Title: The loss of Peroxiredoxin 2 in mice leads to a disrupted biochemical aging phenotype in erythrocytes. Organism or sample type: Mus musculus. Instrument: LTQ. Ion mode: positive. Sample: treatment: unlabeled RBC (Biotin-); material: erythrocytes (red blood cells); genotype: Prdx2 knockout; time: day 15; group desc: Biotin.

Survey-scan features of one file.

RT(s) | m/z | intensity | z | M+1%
283 | 361.2 | 1.1e4 | - | -
283 | 290.2 | 1.1e4 | - | -
283 | 704.2 | 1.1e4 | - | -
283 | 811.0 | 8.8e4 | 1 | 57
283 | 716.1 | 8.1e4 | 1 | 46
283 | 577.7 | 8.0e4 | - | -
283 | 453.9 | 5.2e4 | 1 | 36
283 | 273.2 | 4.9e4 | - | -
283 | 259.1 | 3.6e4 | - | -
283 | 431.3 | 2.9e4 | - | -
283 | 495.3 | 2.8e4 | - | -
283 | 433.3 | 2.6e4 | 1 | 33
283 | 389.3 | 2.2e4 | - | -
283 | 408.5 | 2.0e4 | - | -
283 | 523.6 | 2.0e4 | - | -
283 | 375.2 | 1.9e4 | - | -
283 | 461.4 | 1.9e4 | - | -
283 | 710.1 | 1.8e4 | - | -
283 | 306.2 | 1.8e4 | - | -
283 | 725.2 | 1.7e4 | - | -
283 | 357.3 | 1.5e4 | - | -
283 | 276.1 | 1.5e4 | - | -
283 | 319.1 | 1.5e4 | - | -
283 | 622.3 | 1.5e4 | - | -
283 | 701.4 | 1.4e4 | - | -
283 | 342.3 | 1.4e4 | - | -
283 | 828.8 | 1.3e4 | - | -
283 | 475.4 | 1.3e4 | - | -
283 | 462.3 | 1.2e4 | - | -
283 | 415.3 | 1.1e4 | - | -
283 | 363.2 | 1.1e4 | - | -
283 | 463.2 | 1.1e4 | - | -
284 | 440.2 | 9.0e4 | - | -
284 | 581.9 | 5.2e4 | 1 | 47
284 | 590.6 | 4.9e4 | 1 | 55
284 | 723.0 | 3.8e4 | - | -
284 | 580.6 | 3.0e4 | - | -
284 | 575.0 | 2.6e4 | - | -
284 | 583.9 | 2.4e4 | - | -
284 | 321.1 | 1.5e4 | - | -
284 | 310.1 | 1.4e4 | - | -
284 | 347.3 | 1.1e4 | - | -
284 | 738.1 | 8.2e4 | 1 | 51
284 | 733.8 | 5.5e4 | - | -
284 | 599.8 | 5.2e4 | - | -
284 | 589.2 | 3.3e4 | - | -
284 | 580.0 | 2.8e4 | - | -
284 | 736.0 | 2.2e4 | - | -
284 | 390.4 | 1.4e4 | - | -
284 | 734.5 | 1.2e4 | - | -
285 | 750.4 | 3.6e4 | - | -
285 | 600.6 | 3.5e4 | - | -
285 | 744.7 | 3.4e4 | - | -
285 | 740.5 | 2.9e4 | 1 | 49
285 | 732.2 | 1.3e4 | - | -
285 | 370.2 | 1.1e4 | - | -
285 | 484.2 | 8.1e4 | 1 | 24
285 | 489.3 | 6.1e4 | 1 | 33
285 | 598.1 | 5.5e4 | 1 | 28
285 | 601.4 | 5.0e4 | - | -
285 | 593.1 | 3.9e4 | - | -
285 | 756.1 | 3.7e4 | - | -
285 | 751.5 | 3.6e4 | - | -
285 | 467.0 | 1.8e4 | - | -
285 | 522.7 | 1.3e4 | - | -
285 | 617.2 | 8.5e4 | - | -
285 | 625.6 | 5.9e4 | - | -
285 | 610.3 | 5.7e4 | - | -
285 | 520.4 | 5.3e4 | - | -
285 | 127.2 | 5.0e4 | - | -
285 | 607.0 | 5.0e4 | - | -
285 | 766.8 | 4.2e4 | - | -
285 | 510.3 | 3.4e4 | - | -
285 | 758.5 | 2.5e4 | - | -
285 | 116.2 | 1.9e4 | - | -
285 | 367.2 | 1.5e4 | - | -
285 | 126.2 | 1.4e4 | - | -
286 | 632.1 | 8.8e4 | 1 | 53
286 | 627.8 | 7.6e4 | - | -
286 | 527.6 | 7.0e4 | - | -
286 | 616.0 | 6.6e4 | - | -
286 | 533.3 | 6.0e4 | - | -
286 | 788.6 | 4.5e4 | 1 | 76
286 | 524.1 | 3.3e4 | - | -
286 | 513.2 | 2.2e4 | - | -
286 | 412.5 | 1.9e4 | - | -
286 | 275.1 | 1.6e4 | - | -
286 | 408.0 | 1.5e4 | - | -
286 | 433.5 | 1.4e4 | - | -
286 | 349.2 | 1.2e4 | - | -
286 | 518.3 | 1.1e4 | - | -
286 | 512.1 | 1.1e4 | - | -
286 | 506.1 | 1.1e4 | - | -
286 | 438.3 | 1.1e4 | - | -
286 | 624.6 | 8.2e4 | - | -
286 | 784.7 | 4.9e4 | - | -
286 | 525.1 | 3.8e4 | 1 | 48
286 | 780.4 | 2.3e4 | - | -
286 | 523.1 | 1.8e4 | - | -
286 | 154.2 | 1.8e4 | - | -
286 | 769.3 | 1.6e4 | - | -
286 | 518.7 | 1.2e4 | - | -
287 | 645.6 | 8.6e4 | - | -
287 | 636.3 | 7.7e4 | - | -
287 | 536.6 | 7.6e4 | - | -
287 | 810.7 | 6.3e4 | 1 | 60
287 | 540.0 | 5.6e4 | 1 | 43
287 | 307.2 | 5.5e4 | - | -
287 | 800.2 | 3.4e4 | - | -
287 | 193.2 | 2.7e4 | - | -
287 | 787.2 | 2.5e4 | - | -
287 | 283.1 | 1.9e4 | - | -
287 | 808.3 | 1.3e4 | - | -
287 | 406.3 | 1.2e4 | - | -
287 | 806.6 | 8.9e4 | - | -
287 | 547.0 | 8.3e4 | - | -
287 | 813.4 | 6.6e4 | - | -
287 | 537.8 | 5.8e4 | - | -
287 | 315.1 | 5.7e4 | - | -
287 | 818.4 | 4.3e4 | - | -
287 | 532.6 | 2.7e4 | - | -
287 | 802.3 | 2.5e4 | - | -
287 | 834.0 | 2.5e4 | - | -
287 | 311.2 | 1.6e4 | - | -
287 | 175.0 | 6.6e4 | - | -
287 | 555.6 | 5.3e4 | - | -
287 | 679.5 | 3.9e4 | - | -
287 | 824.2 | 2.8e4 | - | -
287 | 560.5 | 2.5e4 | - | -
288 | 566.5 | 7.8e4 | - | -
288 | 554.6 | 6.9e4 | - | -
288 | 567.4 | 6.6e4 | - | -
288 | 838.9 | 6.1e4 | - | -
288 | 822.0 | 4.0e4 | 1 | 42
288 | 835.4 | 3.2e4 | - | -
288 | 836.5 | 3.0e4 | - | -
288 | 834.7 | 2.5e4 | - | -
288 | 403.3 | 2.4e4 | - | -
288 | 820.1 | 1.9e4 | - | -
288 | 864.5 | 1.4e4 | - | -
288 | 420.2 | 1.2e4 | - | -
288 | 429.3 | 1.1e4 | - | -
288 | 677.3 | 8.7e4 | - | -
288 | 668.0 | 4.5e4 | - | -
288 | 266.2 | 3.6e4 | - | -
289 | 873.0 | 8.5e4 | - | -
289 | 272.0 | 6.4e4 | - | -
289 | 575.0 | 6.3e4 | - | -
289 | 855.0 | 4.4e4 | - | -
289 | 857.4 | 3.0e4 | - | -
289 | 867.4 | 3.0e4 | - | -
289 | 408.4 | 1.7e4 | - | -
289 | 353.0 | 1.1e4 | - | -
289 | 879.6 | 3.6e4 | - | -
289 | 888.2 | 2.7e4 | - | -
289 | 724.9 | 2.3e4 | - | -
289 | 896.6 | 2.3e4 | - | -
289 | 721.3 | 8.0e4 | - | -
289 | 592.3 | 7.7e4 | - | -
289 | 695.1 | 7.6e4 | - | -
289 | 712.7 | 6.6e4 | - | -
289 | 300.2 | 4.0e4 | - | -
289 | 514.3 | 1.2e4 | - | -
290 | 730.3 | 8.3e4 | - | -
290 | 537.2 | 7.9e4 | - | -
290 | 751.3 | 6.7e4 | - | -
290 | 746.7 | 4.4e4 | - | -
290 | 534.3 | 3.1e4 | - | -
290 | 523.6 | 2.4e4 | - | -
290 | 521.9 | 1.8e4 | - | -
290 | 626.3 | 8.9e4 | - | -
290 | 747.8 | 8.1e4 | - | -
290 | 228.2 | 7.9e4 | - | -
290 | 553.6 | 7.4e4 | - | -
290 | 759.9 | 6.7e4 | - | -
290 | 742.4 | 5.8e4 | - | -
290 | 536.5 | 4.4e4 | - | -
290 | 921.5 | 3.4e4 | - | -
290 | 282.3 | 3.4e4 | - | -
290 | 425.5 | 1.6e4 | - | -
290 | 292.1 | 1.5e4 | - | -
290 | 851.1 | 1.4e4 | - | -
291 | 948.7 | 7.0e4 | 1 | 24
291 | 765.6 | 4.5e4 | - | -
291 | 773.2 | 4.1e4 | - | -
291 | 540.3 | 3.6e4 | - | -
291 | 785.5 | 3.2e4 | - | -
291 | 219.3 | 1.9e4 | - | -
291 | 640.9 | 8.6e4 | - | -
291 | 672.8 | 8.6e4 | - | -
291 | 669.6 | 8.0e4 | - | -
291 | 654.8 | 8.0e4 | - | -
291 | 566.8 | 7.5e4 | - | -
291 | 576.7 | 7.3e4 | - | -
291 | 411.1 | 7.3e4 | - | -
291 | 559.3 | 7.2e4 | - | -
291 | 791.3 | 6.1e4 | - | -
291 | 793.3 | 5.6e4 | - | -
291 | 564.3 | 5.5e4 | - | -
291 | 570.6 | 4.9e4 | - | -
